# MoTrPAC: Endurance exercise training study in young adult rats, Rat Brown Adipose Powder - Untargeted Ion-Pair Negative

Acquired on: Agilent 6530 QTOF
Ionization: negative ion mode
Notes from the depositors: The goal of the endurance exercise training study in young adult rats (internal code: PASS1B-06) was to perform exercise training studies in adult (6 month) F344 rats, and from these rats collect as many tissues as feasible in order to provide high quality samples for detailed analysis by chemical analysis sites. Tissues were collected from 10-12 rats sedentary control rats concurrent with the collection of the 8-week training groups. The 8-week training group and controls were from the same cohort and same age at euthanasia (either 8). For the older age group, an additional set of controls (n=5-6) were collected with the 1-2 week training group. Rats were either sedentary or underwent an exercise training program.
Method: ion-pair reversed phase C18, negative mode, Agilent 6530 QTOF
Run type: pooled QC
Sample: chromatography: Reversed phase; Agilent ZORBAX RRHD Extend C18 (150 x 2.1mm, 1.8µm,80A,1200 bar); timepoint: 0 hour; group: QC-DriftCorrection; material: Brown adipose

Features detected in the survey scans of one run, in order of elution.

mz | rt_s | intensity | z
1032.369 | 955 | 8.7e3 | 1
387.252 | 955 | 6.4e3 | 1
829.267 | 955 | 5.9e3 | 1
914.243 | 955 | 4.6e3 | -
999.221 | 955 | 3.5e3 | -
1084.198 | 955 | 3.3e3 | -
593.479 | 955 | 3.1e3 | -
1169.175 | 955 | 2.3e3 | -
313.169 | 955 | 2.1e3 | -
390.227 | 956 | 7.2e3 | -
744.288 | 956 | 7.1e3 | -
990.177 | 956 | 6.8e3 | -
489.357 | 956 | 3.8e3 | -
571.354 | 956 | 3.3e3 | -
1054.349 | 956 | 3.0e3 | -
949.532 | 956 | 3.0e3 | 1
490.359 | 956 | 2.4e3 | -
491.323 | 956 | 2.3e3 | -
905.199 | 957 | 8.1e3 | -
486.380 | 957 | 7.2e3 | 1
970.673 | 957 | 4.9e3 | 1
983.609 | 957 | 4.9e3 | 1
961.628 | 958 | 1.1e4 | 1
543.307 | 958 | 6.8e3 | -
1173.628 | 958 | 6.7e3 | 1
1075.713 | 958 | 5.3e3 | 1
647.291 | 958 | 4.1e3 | -
828.612 | 958 | 3.6e3 | 1
644.317 | 958 | 3.4e3 | 1
499.365 | 958 | 2.3e3 | -
1097.693 | 958 | 2.2e3 | -
500.264 | 959 | 8.0e3 | 1
835.549 | 959 | 5.7e3 | 1
563.361 | 959 | 2.3e3 | -
1190.720 | 960 | 7.4e3 | 1
558.332 | 960 | 4.8e3 | 1
143.991 | 960 | 4.6e3 | -
749.359 | 960 | 4.5e3 | 1
752.333 | 960 | 4.4e3 | -
1187.744 | 960 | 4.0e3 | 1
746.384 | 960 | 3.9e3 | 1
834.532 | 960 | 3.5e3 | -
848.548 | 960 | 3.1e3 | 1
610.402 | 960 | 2.5e3 | -
960.629 | 960 | 2.2e3 | -
355.265 | 961 | 1.1e4 | 1
523.328 | 961 | 2.6e3 | -
578.366 | 961 | 2.4e3 | 1
306.252 | 963 | 6.7e3 | -
293.248 | 963 | 2.6e3 | -
561.356 | 963 | 2.2e3 | -
437.145 | 964 | 7.4e3 | 1
271.286 | 964 | 6.9e3 | -
506.325 | 964 | 6.4e3 | 1
1056.817 | 964 | 4.9e3 | 1
504.216 | 964 | 3.7e3 | -
945.577 | 964 | 3.6e3 | 1
948.553 | 964 | 3.0e3 | -
630.388 | 964 | 2.8e3 | -
615.458 | 965 | 9.5e3 | 1
425.188 | 965 | 5.8e3 | -
618.433 | 965 | 5.3e3 | 1
811.677 | 965 | 5.0e3 | 1
434.170 | 965 | 2.7e3 | -
608.394 | 966 | 5.2e3 | 1
549.344 | 966 | 4.8e3 | 1
611.369 | 967 | 8.3e3 | -
595.494 | 967 | 2.3e3 | -
1180.194 | 968 | 1.0e4 | -
448.314 | 968 | 3.1e3 | -
537.489 | 969 | 9.6e3 | 1
559.471 | 969 | 6.4e3 | 1
447.312 | 969 | 6.4e3 | -
1096.221 | 970 | 4.6e3 | 1
460.186 | 970 | 2.9e3 | -
413.268 | 971 | 9.7e3 | 1
732.454 | 971 | 5.4e3 | 1
854.627 | 971 | 5.0e3 | 1
669.460 | 971 | 4.7e3 | -
1181.198 | 971 | 3.1e3 | 1
670.464 | 972 | 1.0e4 | 1
889.724 | 972 | 7.7e3 | 1
451.204 | 972 | 7.5e3 | 1
886.614 | 972 | 5.0e3 | 1
611.544 | 972 | 4.9e3 | 1
889.586 | 972 | 4.8e3 | 1
613.524 | 972 | 3.6e3 | 1
717.505 | 972 | 3.0e3 | 1
752.466 | 972 | 3.0e3 | -
749.491 | 972 | 2.6e3 | -
939.738 | 972 | 2.5e3 | -
535.411 | 972 | 2.2e3 | -
651.446 | 972 | 2.1e3 | -
530.232 | 973 | 3.8e3 | 1
533.206 | 973 | 3.8e3 | -
949.881 | 973 | 2.3e3 | 1
349.236 | 973 | 2.3e3 | -
771.479 | 975 | 5.5e3 | 1
684.345 | 976 | 3.5e3 | 1
804.225 | 977 | 4.7e3 | 1
974.180 | 977 | 2.8e3 | 1
1059.158 | 977 | 2.6e3 | -
597.398 | 977 | 2.1e3 | -
549.293 | 978 | 1.0e4 | 1
578.351 | 978 | 8.0e3 | -
719.248 | 978 | 6.7e3 | 1
634.270 | 978 | 6.6e3 | 1
889.203 | 978 | 3.7e3 | -
1144.136 | 978 | 2.4e3 | -
546.312 | 978 | 2.3e3 | -
316.921 | 980 | 5.7e3 | -
373.296 | 980 | 4.0e3 | -
894.605 | 980 | 2.1e3 | -
897.581 | 981 | 5.9e3 | 1
351.251 | 981 | 3.1e3 | -
354.226 | 981 | 3.0e3 | -
418.300 | 981 | 2.6e3 | -
569.357 | 982 | 3.9e3 | -
492.320 | 983 | 3.9e3 | -
708.328 | 984 | 3.4e3 | 1
651.079 | 984 | 2.5e3 | 1
578.383 | 984 | 2.2e3 | -
391.296 | 984 | 2.1e3 | -
604.365 | 985 | 8.2e3 | 1
444.317 | 985 | 3.2e3 | -
1122.996 | 985 | 3.2e3 | -
889.522 | 985 | 3.1e3 | 1
392.242 | 986 | 9.5e3 | 1
596.393 | 986 | 8.0e3 | 1
1166.696 | 986 | 7.5e3 | 1
389.268 | 986 | 7.0e3 | -
684.345 | 986 | 4.0e3 | 1
390.312 | 986 | 3.3e3 | -
953.041 | 986 | 3.1e3 | -
467.288 | 986 | 3.0e3 | -
390.272 | 986 | 3.0e3 | -
566.102 | 986 | 2.9e3 | -
854.301 | 986 | 2.6e3 | 1
443.249 | 986 | 2.5e3 | -
939.277 | 986 | 2.5e3 | 1
231.944 | 987 | 5.7e3 | -
386.328 | 987 | 5.0e3 | 1
891.536 | 987 | 2.8e3 | 1
468.286 | 987 | 2.6e3 | -
933.538 | 987 | 2.5e3 | -
1024.253 | 987 | 2.3e3 | -
769.323 | 987 | 2.3e3 | 1
821.035 | 987 | 2.1e3 | -
433.332 | 988 | 2.3e3 | -
396.147 | 989 | 4.9e3 | -
867.538 | 989 | 3.6e3 | -
399.322 | 989 | 3.0e3 | -
895.565 | 989 | 2.9e3 | 1
861.507 | 989 | 2.8e3 | -
1081.719 | 990 | 8.9e3 | -
357.280 | 990 | 4.4e3 | -
848.566 | 990 | 3.9e3 | -
868.064 | 990 | 2.9e3 | -
931.522 | 990 | 2.5e3 | 1
1106.478 | 990 | 2.2e3 | -
352.246 | 991 | 2.4e3 | -
351.252 | 992 | 5.5e3 | -
354.227 | 992 | 4.7e3 | -
1021.501 | 992 | 2.5e3 | 1
417.324 | 992 | 2.3e3 | -
126.988 | 992 | 2.2e3 | -
893.550 | 993 | 2.6e3 | -
479.374 | 994 | 2.7e3 | 1
878.554 | 994 | 2.1e3 | -
936.527 | 995 | 4.1e3 | -
748.486 | 995 | 4.1e3 | 1
445.369 | 995 | 3.6e3 | 1
493.328 | 995 | 2.6e3 | -
772.514 | 995 | 2.4e3 | 1
571.372 | 997 | 5.1e3 | 1
459.330 | 997 | 4.6e3 | 1
568.396 | 997 | 2.5e3 | -
572.312 | 999 | 3.7e3 | 1
767.521 | 1001 | 5.0e3 | -
1019.489 | 1001 | 3.8e3 | -
494.329 | 1001 | 2.6e3 | -
935.535 | 1001 | 2.5e3 | -
736.057 | 1002 | 2.1e3 | -
1045.504 | 1003 | 2.5e3 | 1
954.658 | 1003 | 2.5e3 | -
544.281 | 1005 | 6.3e3 | -
793.541 | 1005 | 4.5e3 | 1
415.325 | 1007 | 2.2e3 | -
763.594 | 1008 | 5.3e3 | -
545.283 | 1008 | 3.3e3 | -
590.393 | 1008 | 2.2e3 | 1
333.280 | 1009 | 7.4e3 | 1
721.314 | 1010 | 9.1e3 | 1
806.291 | 1010 | 7.6e3 | 1
891.269 | 1010 | 6.7e3 | 1
976.246 | 1010 | 4.9e3 | 1
1061.223 | 1010 | 3.6e3 | 1
1146.202 | 1010 | 2.8e3 | -
633.362 | 1010 | 2.7e3 | 1
494.328 | 1010 | 2.6e3 | -
779.574 | 1010 | 2.6e3 | -
886.581 | 1010 | 2.2e3 | -
580.383 | 1011 | 3.3e3 | 1
951.896 | 1011 | 2.1e3 | 1
589.389 | 1012 | 3.9e3 | -
920.528 | 1013 | 3.8e3 | -
369.301 | 1013 | 3.7e3 | -
63.993 | 1014 | 3.9e3 | -
794.540 | 1014 | 3.1e3 | -
577.375 | 1015 | 9.5e3 | 1
613.384 | 1015 | 9.2e3 | -
610.410 | 1015 | 4.7e3 | -
484.277 | 1015 | 4.6e3 | 1
1104.466 | 1015 | 4.1e3 | 1
662.354 | 1015 | 4.0e3 | 1
747.330 | 1015 | 2.3e3 | -
793.578 | 1016 | 3.9e3 | -
847.561 | 1016 | 3.6e3 | -
818.589 | 1016 | 2.2e3 | -
814.553 | 1016 | 2.1e3 | -
934.514 | 1017 | 5.4e3 | 1
793.535 | 1017 | 5.2e3 | -
729.595 | 1017 | 4.0e3 | -
922.540 | 1017 | 3.3e3 | 1
862.593 | 1018 | 3.5e3 | -
626.548 | 1019 | 3.8e3 | -
817.556 | 1019 | 2.7e3 | -
889.525 | 1020 | 2.3e3 | 1
794.582 | 1021 | 2.3e3 | -
945.491 | 1022 | 5.4e3 | -
359.296 | 1022 | 4.6e3 | -
462.202 | 1022 | 2.5e3 | -
447.271 | 1023 | 9.1e3 | 1
453.220 | 1023 | 6.9e3 | 1
463.290 | 1023 | 6.8e3 | -
613.560 | 1023 | 5.7e3 | 1
674.496 | 1023 | 5.6e3 | 1
532.248 | 1023 | 3.3e3 | -
1056.819 | 1023 | 3.2e3 | 1
985.831 | 1023 | 2.4e3 | 1
535.222 | 1023 | 2.2e3 | -
1030.473 | 1023 | 2.2e3 | -
1054.806 | 1023 | 2.1e3 | 1
529.273 | 1023 | 2.1e3 | -
465.176 | 1024 | 9.5e3 | 1
1011.861 | 1024 | 6.2e3 | 1
1029.874 | 1024 | 5.5e3 | 1
946.540 | 1025 | 2.5e3 | -
593.552 | 1028 | 6.4e3 | 1
572.312 | 1028 | 4.5e3 | 1
615.536 | 1028 | 4.2e3 | -
564.345 | 1028 | 3.1e3 | -
668.403 | 1029 | 6.0e3 | 1
619.568 | 1029 | 4.7e3 | -
605.407 | 1029 | 4.2e3 | 1
862.622 | 1029 | 3.8e3 | -
476.263 | 1029 | 3.1e3 | -
1055.892 | 1029 | 2.5e3 | -
875.625 | 1029 | 2.1e3 | -
641.553 | 1030 | 4.2e3 | -
494.329 | 1030 | 2.7e3 | -
491.191 | 1030 | 2.5e3 | -
473.287 | 1030 | 2.5e3 | -
383.318 | 1032 | 2.3e3 | -
1030.467 | 1034 | 2.7e3 | -
409.311 | 1035 | 1.0e4 | 1
945.490 | 1035 | 6.5e3 | -
446.332 | 1037 | 5.3e3 | 1
817.553 | 1037 | 3.2e3 | -
1003.488 | 1037 | 3.2e3 | -
373.312 | 1037 | 2.9e3 | -
684.398 | 1038 | 8.1e3 | 1
621.401 | 1038 | 5.1e3 | 1
843.554 | 1038 | 4.8e3 | -
402.298 | 1038 | 3.4e3 | -
590.445 | 1038 | 2.9e3 | 1
618.300 | 1038 | 2.5e3 | -
919.560 | 1040 | 3.2e3 | -
477.307 | 1040 | 3.1e3 | 1
472.347 | 1041 | 8.5e3 | 1
860.589 | 1041 | 6.1e3 | -
803.615 | 1041 | 3.9e3 | -
946.551 | 1041 | 2.7e3 | -
857.569 | 1042 | 5.7e3 | -
948.550 | 1042 | 3.5e3 | 1
918.517 | 1043 | 4.8e3 | 1
879.572 | 1044 | 7.6e3 | -
895.567 | 1044 | 2.4e3 | -
897.631 | 1044 | 2.2e3 | -
872.568 | 1046 | 3.4e3 | -
839.488 | 1047 | 5.6e3 | 1
413.328 | 1047 | 4.5e3 | -
335.296 | 1048 | 6.4e3 | -
561.359 | 1048 | 2.4e3 | -
449.945 | 1048 | 2.3e3 | -
814.555 | 1048 | 2.3e3 | -
1030.657 | 1049 | 2.5e3 | -
